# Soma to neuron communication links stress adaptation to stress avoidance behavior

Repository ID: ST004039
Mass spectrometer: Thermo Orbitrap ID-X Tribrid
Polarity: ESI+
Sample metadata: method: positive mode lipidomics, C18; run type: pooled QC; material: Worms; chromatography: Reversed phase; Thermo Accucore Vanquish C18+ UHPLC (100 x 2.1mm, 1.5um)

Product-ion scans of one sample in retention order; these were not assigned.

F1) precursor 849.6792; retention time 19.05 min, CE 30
133.1013  55%
184.0736  100%
239.1275  51%
261.3236  56%

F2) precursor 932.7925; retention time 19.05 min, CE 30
317.9262  73%
390.0448  100%
598.4906  79%
658.4128  75%

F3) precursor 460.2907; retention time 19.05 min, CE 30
88.1121  71%
102.1276  60%
119.0856  49%
135.0815  33%
159.0654  100%
383.3171  46%

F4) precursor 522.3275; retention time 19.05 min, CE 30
56.0782  28%
66.9951  31%
88.1118  100%
91.8578  32%
99.0442  49%
322.1720  29%
404.6852  29%
516.7684  25%

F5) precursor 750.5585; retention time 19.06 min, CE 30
88.1119  100%
95.0853  4%
423.4226  3%
453.3930  3%

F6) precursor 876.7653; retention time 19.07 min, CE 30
95.0858  54%
142.9921  34%
184.0738  100%
233.7950  32%
573.4919  48%

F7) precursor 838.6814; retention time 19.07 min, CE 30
155.9946  77%
184.0742  100%
226.8713  76%
821.3397  83%

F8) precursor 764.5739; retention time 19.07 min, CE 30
102.1275  100%
167.0137  4%
578.9786  5%
699.8994  4%
700.1223  4%
717.6096  4%

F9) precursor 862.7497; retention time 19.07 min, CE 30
95.0855  61%
99.4333  67%
184.0735  100%
219.6403  57%

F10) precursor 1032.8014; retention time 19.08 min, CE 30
191.2448  9%
216.9928  10%
260.0403  9%
310.3091  41%
625.5176  100%
626.5241  12%
824.5864  11%

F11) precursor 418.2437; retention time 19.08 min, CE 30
74.0965  23%
88.1119  100%
102.1276  28%
191.0552  11%

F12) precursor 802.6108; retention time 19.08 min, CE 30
184.0726  11%
357.7410  2%
727.2996  3%
787.5866  3%
802.6103  100%

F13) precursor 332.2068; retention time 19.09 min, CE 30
71.0728  14%
88.1117  100%
124.9822  13%
315.7006  16%

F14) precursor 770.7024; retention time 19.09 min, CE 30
88.1119  100%
102.1280  44%
113.0596  98%
144.0127  34%
184.0727  50%
293.9430  32%
318.0752  29%
502.0477  31%
502.3358  37%

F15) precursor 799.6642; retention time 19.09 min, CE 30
123.1161  51%
184.0741  100%
311.1545  42%
393.8561  47%
799.6572  42%

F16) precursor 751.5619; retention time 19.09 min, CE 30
88.1120  100%
89.1156  11%
179.1262  5%
187.9898  5%
521.4453  6%
725.9236  5%

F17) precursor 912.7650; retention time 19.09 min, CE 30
105.0696  44%
107.0855  63%
109.1014  71%
117.0702  43%
121.1012  45%
131.0858  100%
145.1017  48%
184.0732  51%
201.1640  78%
593.4542  80%

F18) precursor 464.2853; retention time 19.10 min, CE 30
74.0962  100%
88.1119  66%
102.1278  32%
286.0520  11%

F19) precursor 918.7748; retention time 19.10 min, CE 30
109.1017  59%
121.1011  73%
277.2163  93%
459.3706  71%
589.5198  100%
610.5599  66%

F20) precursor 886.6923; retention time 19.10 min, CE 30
95.0856  64%
105.0702  36%
117.0701  34%
119.0858  45%
129.0698  40%
131.0863  40%
133.1023  42%
184.0736  100%
259.2101  32%
283.2263  35%

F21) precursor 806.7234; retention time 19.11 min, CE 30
88.1120  39%
97.0995  27%
102.1278  100%
184.0739  84%
457.3398  28%

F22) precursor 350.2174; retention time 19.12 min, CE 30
63.6737  72%
102.1659  100%
118.3560  78%
131.2911  83%
180.7429  74%
192.1981  76%

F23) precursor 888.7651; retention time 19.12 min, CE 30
95.0853  41%
105.0702  36%
125.9626  39%
184.0739  100%
196.2365  35%
432.3774  33%
436.1372  35%
565.1516  34%
592.4684  32%
653.5698  36%

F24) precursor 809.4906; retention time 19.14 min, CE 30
131.4647  52%
184.0734  100%
365.0210  63%

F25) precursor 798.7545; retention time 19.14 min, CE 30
105.0697  51%
119.0853  56%
121.1016  65%
135.1169  64%
158.8352  44%
161.1328  66%
184.0739  79%
479.4065  55%
505.4247  100%
541.4278  49%

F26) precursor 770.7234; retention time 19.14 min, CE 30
88.1123  71%
113.0513  32%
113.0601  100%
145.8740  26%
184.0735  51%
261.8757  32%

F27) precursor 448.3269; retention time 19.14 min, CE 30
88.1120  100%
101.0597  6%
102.1277  13%
123.0809  9%

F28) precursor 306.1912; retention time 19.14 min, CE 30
52.3454  100%
57.5312  90%
129.9477  88%
280.9041  83%
285.3821  80%

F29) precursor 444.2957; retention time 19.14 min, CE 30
88.1116  100%
102.1276  36%
158.0462  17%
405.9225  17%

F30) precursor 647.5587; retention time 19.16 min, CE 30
88.1122  7%
184.0732  6%
216.8697  5%
250.2537  6%
251.2564  10%
325.9745  5%
647.5623  100%

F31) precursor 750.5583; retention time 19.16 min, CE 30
88.1119  100%
424.3488  3%
451.3738  2%
506.4226  2%
561.3954  2%
598.1097  3%

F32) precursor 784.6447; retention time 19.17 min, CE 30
99.9158  34%
102.1273  39%
130.1721  40%
158.9116  35%
184.0741  63%
343.2249  38%
519.4480  49%
628.9905  37%
702.6423  100%

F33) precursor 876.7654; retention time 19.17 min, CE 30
95.0856  100%
103.9188  36%
109.1006  48%
121.1008  54%
184.0537  40%
184.0733  83%
493.1482  36%
556.4407  46%
573.4890  57%
585.4899  46%

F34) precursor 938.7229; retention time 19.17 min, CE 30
105.0701  84%
107.0858  71%
119.0854  100%
121.1014  60%
131.0859  46%
133.1016  50%
135.1163  46%
145.1026  50%
184.0747  68%
619.4703  57%

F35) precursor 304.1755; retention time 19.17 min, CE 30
60.2737  100%
76.1237  96%
84.8823  89%

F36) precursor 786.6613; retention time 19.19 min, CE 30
93.0697  44%
95.0857  71%
109.1015  44%
121.1010  54%
123.1167  48%
135.1166  39%
163.1497  41%
184.0738  100%
465.3955  59%
543.4380  66%

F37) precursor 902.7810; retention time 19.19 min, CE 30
95.0854  88%
109.1013  69%
122.8833  56%
145.8456  53%
184.0743  80%
563.5059  100%
589.5252  81%
599.5089  88%
772.3173  61%

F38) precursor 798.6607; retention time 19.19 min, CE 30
119.0858  92%
184.0737  100%
257.9931  56%
533.4486  89%

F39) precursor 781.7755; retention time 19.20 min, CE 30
88.1117  49%
102.1278  100%
118.1227  81%
120.1089  36%
177.1860  45%
184.0731  49%
440.9544  31%
498.8601  37%
515.4061  32%

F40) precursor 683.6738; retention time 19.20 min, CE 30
76.9508  10%
250.2518  21%
251.2571  24%
268.2642  24%
269.2670  15%
286.2736  18%
311.2950  19%
397.3324  11%
597.0265  11%
665.6650  100%

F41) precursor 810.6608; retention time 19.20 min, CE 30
109.1010  46%
184.0739  77%
297.2425  71%
325.2718  46%
382.7892  41%
491.4157  100%

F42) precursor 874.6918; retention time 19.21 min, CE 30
95.0857  73%
109.1014  69%
119.0855  100%
121.1016  92%
131.0853  86%
173.1334  70%
183.0651  81%
297.2436  65%
555.4429  77%
561.4915  96%

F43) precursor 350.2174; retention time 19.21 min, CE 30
59.0067  98%
79.0956  98%
136.9633  100%
247.9546  94%

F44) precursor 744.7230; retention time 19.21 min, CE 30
88.1119  100%
152.9678  15%
411.9177  15%
603.5345  19%

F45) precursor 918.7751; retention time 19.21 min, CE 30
109.1007  100%
224.0355  64%
380.1139  71%
517.0861  81%

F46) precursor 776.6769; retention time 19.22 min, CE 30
104.8757  55%
133.0866  64%
151.0748  65%
184.0736  100%
434.3499  64%
470.0281  56%

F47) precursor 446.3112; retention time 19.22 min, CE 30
59.0607  18%
88.1118  100%
102.1276  31%
330.1912  16%

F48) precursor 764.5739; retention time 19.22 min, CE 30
102.1275  100%
434.9999  5%
618.2598  4%
661.3790  5%

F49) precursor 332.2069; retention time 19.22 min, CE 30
58.8914  44%
60.9291  49%
88.1118  100%
242.0973  46%
262.7226  43%

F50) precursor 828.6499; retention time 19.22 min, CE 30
184.0739  100%
278.4990  86%

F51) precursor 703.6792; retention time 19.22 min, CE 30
88.1124  49%
89.0595  100%
107.1017  40%
133.0862  88%
221.8816  43%
262.1625  39%
680.2736  39%

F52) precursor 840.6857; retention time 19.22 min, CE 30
184.0738  100%
264.4585  97%
466.0684  96%

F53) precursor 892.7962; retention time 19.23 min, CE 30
170.5423  96%
332.9477  97%
446.6757  100%

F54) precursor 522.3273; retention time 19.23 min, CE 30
70.2474  29%
70.8382  24%
88.1120  100%
102.1279  37%
160.3270  27%
210.7282  29%
331.3530  26%

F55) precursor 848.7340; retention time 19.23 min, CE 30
135.1162  81%
184.0743  100%
256.7984  62%
549.4484  76%
563.4786  80%
589.5157  81%
635.4778  63%

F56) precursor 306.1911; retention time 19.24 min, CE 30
60.8725  100%
62.9932  80%
64.0123  76%
68.9894  77%
89.6273  78%
124.5536  77%
185.6913  98%
231.3756  89%

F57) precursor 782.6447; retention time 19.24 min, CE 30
88.1119  99%
95.0845  38%
123.1175  40%
149.1331  43%
167.0702  83%
184.0729  100%
625.2652  48%
636.4657  40%

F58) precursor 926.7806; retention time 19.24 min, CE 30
121.1017  30%
288.3623  24%
433.1327  29%
589.5207  100%

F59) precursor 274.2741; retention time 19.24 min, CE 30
68.0015  14%
88.9664  13%
113.0593  14%
274.2747  100%

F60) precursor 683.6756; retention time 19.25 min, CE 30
88.1122  100%
165.1543  72%
364.8023  77%
411.3472  94%
417.2732  91%

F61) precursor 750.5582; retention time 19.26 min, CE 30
81.0695  3%
83.9981  3%
88.1119  100%
121.1015  3%
213.9340  3%
334.6655  2%
505.4298  4%
506.4261  5%
643.0292  3%

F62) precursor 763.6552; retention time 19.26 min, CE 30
102.1273  100%
286.0999  19%
448.3262  21%
609.6382  20%

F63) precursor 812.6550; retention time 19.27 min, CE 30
88.1120  57%
119.0857  55%
123.1171  100%
184.0735  76%
191.1838  56%
258.2770  58%
264.7325  53%
350.7304  57%
545.4524  63%
569.4533  61%

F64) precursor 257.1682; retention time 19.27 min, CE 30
141.8412  12%
181.1755  16%
241.2143  11%
253.1897  15%
257.1680  100%

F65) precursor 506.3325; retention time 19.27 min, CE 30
88.1119  100%
128.0092  12%
176.1723  13%
183.8693  11%

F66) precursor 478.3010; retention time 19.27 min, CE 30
59.0604  2%
82.9166  1%
88.1119  100%
96.9098  1%
102.1279  1%
168.1124  1%
259.0985  1%
330.8404  1%

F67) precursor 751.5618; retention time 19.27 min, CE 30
88.1119  100%
89.1154  8%
107.7802  5%
109.9545  4%
164.3239  4%

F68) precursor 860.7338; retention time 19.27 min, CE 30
95.0851  27%
184.0739  100%
277.2166  34%
575.4866  35%

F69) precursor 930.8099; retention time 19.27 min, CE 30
275.2027  59%
293.2127  100%
303.2358  63%
419.4764  50%
438.9636  58%
473.9308  56%
523.4725  65%

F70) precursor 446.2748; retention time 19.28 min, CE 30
86.1227  14%
88.1120  100%
102.1278  24%
371.2140  15%

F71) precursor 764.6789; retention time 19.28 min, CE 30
102.1276  100%
102.9451  4%
159.0020  4%
427.4240  4%
508.0049  5%

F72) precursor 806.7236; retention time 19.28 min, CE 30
87.9975  17%
102.1278  100%
125.1611  17%
184.0736  53%
433.6964  18%
665.5689  19%

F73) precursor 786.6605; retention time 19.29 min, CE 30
91.0540  41%
93.0703  37%
95.0856  41%
109.1013  38%
121.1010  59%
135.1172  53%
161.1329  43%
184.0735  100%
493.4251  78%
543.4376  39%

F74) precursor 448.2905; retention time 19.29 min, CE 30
87.4267  8%
88.1119  100%
146.7470  10%
149.8223  10%
230.4831  8%
428.6352  9%

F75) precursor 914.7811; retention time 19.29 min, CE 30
184.0737  96%
449.0198  59%
575.5027  100%
601.4779  84%

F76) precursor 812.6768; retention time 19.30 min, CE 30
95.0854  100%
121.1011  56%
123.1176  73%
158.9374  55%
184.0736  63%
197.0818  68%
569.4536  81%

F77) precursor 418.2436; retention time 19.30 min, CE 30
65.7377  18%
87.4346  20%
88.1117  100%
101.6018  22%
119.3031  23%
138.9445  22%
388.7715  23%

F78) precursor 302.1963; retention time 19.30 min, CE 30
72.2983  80%
100.2691  84%
162.2202  80%
296.8366  100%

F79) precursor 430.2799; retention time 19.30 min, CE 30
51.7739  16%
88.1119  100%
102.1279  25%

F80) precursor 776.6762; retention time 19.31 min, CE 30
89.0596  100%
153.1407  50%
184.0732  64%
334.0489  49%
476.8636  59%

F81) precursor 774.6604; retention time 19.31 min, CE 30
95.0857  60%
107.0855  36%
121.1013  59%
123.1168  40%
163.1475  36%
184.0729  74%
475.3782  74%
479.4083  100%
531.4426  67%
599.5067  60%

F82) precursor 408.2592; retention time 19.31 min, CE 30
88.1121  100%
94.0072  63%
195.1224  76%
273.2260  73%

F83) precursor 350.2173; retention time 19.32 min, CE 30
107.4974  100%
198.6618  92%
229.8459  94%
253.8352  89%

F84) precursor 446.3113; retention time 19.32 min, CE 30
88.1119  100%
89.9765  14%
102.1278  36%
312.7560  16%

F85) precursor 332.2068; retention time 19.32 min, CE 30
59.0923  41%
77.3226  43%
88.1118  100%
113.9523  43%
141.3695  49%
284.6247  43%
313.4195  46%
322.9960  50%

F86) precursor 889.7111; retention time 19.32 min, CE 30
93.0695  100%
95.0855  94%
107.0851  67%
117.0702  70%
119.0854  86%
121.1014  100%
131.0858  77%
135.1166  77%
569.4568  91%
570.4607  74%

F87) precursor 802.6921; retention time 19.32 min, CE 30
128.8465  35%
184.0737  100%
232.0995  35%
748.3492  41%

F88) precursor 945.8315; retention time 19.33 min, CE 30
102.1274  100%
173.2925  60%
230.5245  52%
354.9780  54%

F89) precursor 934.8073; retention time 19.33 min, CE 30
104.4835  100%
121.1004  86%
401.8105  81%

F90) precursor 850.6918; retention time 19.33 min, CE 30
93.0698  52%
95.0854  100%
97.1012  49%
119.0849  54%
123.1166  54%
177.1258  54%
508.2984  47%
531.4455  71%
547.4718  58%
575.4972  63%

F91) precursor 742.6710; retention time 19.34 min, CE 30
112.9804  82%
306.2541  93%
668.2740  100%

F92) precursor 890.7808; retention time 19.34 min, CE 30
95.0853  74%
97.1012  39%
121.1008  59%
133.1014  28%
184.0741  38%
575.5021  91%
587.5041  100%
589.5143  33%

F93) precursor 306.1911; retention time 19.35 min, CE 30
87.9783  100%
100.8537  94%
145.0267  85%
149.1437  96%
175.9073  84%
176.1493  88%
186.8140  86%
268.1784  85%
270.2778  91%
294.1252  84%

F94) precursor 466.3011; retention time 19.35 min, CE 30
88.1118  100%
88.9257  51%
99.0429  52%
120.2892  51%

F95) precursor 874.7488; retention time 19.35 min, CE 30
109.1014  85%
119.0858  81%
121.0996  100%
169.8294  82%

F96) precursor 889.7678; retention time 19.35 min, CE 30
93.0697  84%
95.0855  98%
119.0853  69%
121.1008  59%
131.0862  66%
133.1013  61%
135.1171  45%
147.1168  47%
184.0738  66%
570.4617  100%

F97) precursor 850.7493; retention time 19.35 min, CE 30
93.0701  50%
95.0856  100%
109.1009  70%
117.0696  39%
121.1010  67%
131.0854  42%
161.1326  48%
531.4432  92%
557.4620  52%
617.5573  48%

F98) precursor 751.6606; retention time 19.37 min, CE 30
88.1119  100%
89.1158  7%
141.0898  5%
231.1058  5%

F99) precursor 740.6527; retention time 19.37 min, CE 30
81.0833  85%
86.3180  100%

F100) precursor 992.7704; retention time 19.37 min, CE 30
282.2795  100%
297.0350  73%
579.4556  81%
868.9490  79%

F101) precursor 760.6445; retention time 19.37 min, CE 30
81.0698  57%
121.1011  53%
133.0862  60%
135.1180  37%
184.0745  59%
297.2416  64%
434.8328  41%
503.4100  84%
519.4444  100%
531.4423  42%

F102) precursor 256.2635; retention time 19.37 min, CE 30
194.0099  16%
215.1053  11%
256.2630  100%

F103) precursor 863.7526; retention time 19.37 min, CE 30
93.0698  76%
95.0854  97%
109.1010  74%
119.0856  63%
121.1008  60%
133.1016  60%
285.2415  61%
544.4415  65%
549.4899  67%
550.4935  100%

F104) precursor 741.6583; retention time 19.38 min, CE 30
79.2365  83%
80.5702  76%
137.7840  78%
232.8756  100%
283.6725  76%
399.4911  75%

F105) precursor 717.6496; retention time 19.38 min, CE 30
209.0555  3%
373.8716  3%
407.1219  3%
570.3590  3%
717.6571  100%

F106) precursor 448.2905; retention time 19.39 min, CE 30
56.0788  9%
70.8073  9%
74.4352  10%
88.1120  100%
396.3576  12%

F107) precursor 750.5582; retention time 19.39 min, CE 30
88.1120  100%
95.0854  3%
109.1011  3%
121.1015  5%
121.9798  2%
135.1169  3%
220.8414  3%
506.4296  6%
520.4480  3%

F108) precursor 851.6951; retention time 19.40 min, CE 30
93.0698  100%
95.0853  59%
109.1014  87%
117.0705  65%
119.0860  66%
121.1011  100%
133.1014  55%
184.0723  78%
269.1212  56%
271.2270  81%

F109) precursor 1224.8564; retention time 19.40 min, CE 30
231.5610  83%
405.7270  96%
925.1343  100%

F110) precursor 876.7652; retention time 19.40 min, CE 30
95.0852  91%
109.1010  84%
121.1014  50%
184.0735  65%
561.4966  73%
573.4843  60%
587.5073  100%
799.0047  48%

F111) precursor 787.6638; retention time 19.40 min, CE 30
93.0694  47%
119.0867  47%
121.1014  98%
135.1172  59%
184.0738  96%
298.2456  49%
519.4376  66%
520.4453  62%
529.4321  60%
530.4316  100%

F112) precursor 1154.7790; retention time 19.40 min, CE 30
133.0644  100%
253.2442  92%

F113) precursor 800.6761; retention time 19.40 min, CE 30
88.1120  50%
95.0852  41%
121.1013  32%
184.0739  100%
256.9282  30%
429.4749  30%
479.4096  76%

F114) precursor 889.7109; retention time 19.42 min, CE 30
95.0856  99%
105.0698  47%
109.1018  72%
117.0701  54%
119.0859  61%
121.1010  91%
161.1339  50%
184.0740  54%
575.5083  68%
587.5091  100%

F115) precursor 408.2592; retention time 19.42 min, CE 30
88.1118  89%
132.0656  88%
151.0965  77%
190.1547  70%
195.1234  100%

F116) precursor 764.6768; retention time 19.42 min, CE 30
102.1275  100%
251.0687  4%
428.0487  4%

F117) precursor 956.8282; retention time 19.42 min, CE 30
146.8211  39%
262.2022  35%
549.4888  100%
563.5020  74%

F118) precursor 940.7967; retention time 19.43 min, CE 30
206.7164  55%
248.3295  51%
358.4627  54%
603.5384  100%
838.7076  55%
